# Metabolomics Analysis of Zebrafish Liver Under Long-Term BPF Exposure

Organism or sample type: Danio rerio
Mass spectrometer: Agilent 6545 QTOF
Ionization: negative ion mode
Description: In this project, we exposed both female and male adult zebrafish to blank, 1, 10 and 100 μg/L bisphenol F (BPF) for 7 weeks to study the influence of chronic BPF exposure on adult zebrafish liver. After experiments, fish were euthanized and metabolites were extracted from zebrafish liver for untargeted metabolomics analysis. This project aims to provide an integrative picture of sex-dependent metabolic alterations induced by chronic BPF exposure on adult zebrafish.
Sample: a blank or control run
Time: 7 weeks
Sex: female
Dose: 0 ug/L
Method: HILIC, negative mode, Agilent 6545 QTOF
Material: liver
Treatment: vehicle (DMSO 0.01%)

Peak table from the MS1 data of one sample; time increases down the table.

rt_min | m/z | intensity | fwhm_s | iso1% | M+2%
6.07 | 101.0 | 3.2e2 | 10 | - | -
6.12 | 253.0 | 3.2e2 | 4 | - | -
6.18 | 87.0 | 3.6e2 | 18 | - | -
6.20 | 157.1 | 2.8e2 | 6 | - | -
6.22 | 82.0 | 4.4e2 | 8 | - | -
6.22 | 999.1 | 4.1e2 | 11 | - | -
6.28 | 81.0 | 3.7e2 | 11 | - | -
6.37 | 404.1 | 4.1e2 | 5 | - | -
6.38 | 157.1 | 2.7e2 | 6 | - | -
6.40 | 271.0 | 4.2e2 | 5 | - | -
6.40 | 165.0 | 3.4e2 | 6 | - | -
6.40 | 232.9 | 3.4e2 | 5 | - | -
6.47 | 365.1 | 4.3e2 | 6 | - | -
6.48 | 187.0 | 2.9e2 | 5 | - | -
6.50 | 143.1 | 3.9e2 | 17 | - | -
6.50 | 111.0 | 3.1e2 | 7 | - | -
6.50 | 103.0 | 3.0e2 | 19 | - | -
6.52 | 121.0 | 3.2e2 | 21 | - | -
6.52 | 85.0 | 2.9e2 | 11 | - | -
6.52 | 560.9 | 2.9e2 | 21 | - | -
6.55 | 159.0 | 2.9e2 | 8 | - | -
6.58 | 101.0 | 3.7e2 | 20 | - | -
6.58 | 237.1 | 2.9e2 | 20 | - | -
6.62 | 328.0 | 4.3e2 | 11 | - | -
6.63 | 293.2 | 3.8e2 | 20 | - | -
6.63 | 143.1 | 3.6e2 | 13 | - | -
6.63 | 89.0 | 3.3e2 | 18 | - | -
6.65 | 496.2 | 4.4e2 | 8 | - | -
6.65 | 87.0 | 3.6e2 | 18 | - | -
6.68 | 165.0 | 4.1e2 | 15 | - | -
6.68 | 173.0 | 3.5e2 | 21 | - | -
6.70 | 221.1 | 2.8e2 | 9 | - | -
6.73 | 236.0 | 4.3e2 | 5 | - | -
6.80 | 121.0 | 2.7e2 | 11 | - | -
6.80 | 157.1 | 2.7e2 | 13 | - | -
6.85 | 635.1 | 3.2e2 | 5 | - | -
6.86 | 101.0 | 3.6e2 | 14 | - | -
6.90 | 105.9 | 3.0e2 | 20 | - | -
6.98 | 115.1 | 3.6e2 | 7 | - | -
7.03 | 87.0 | 2.9e2 | 14 | - | -
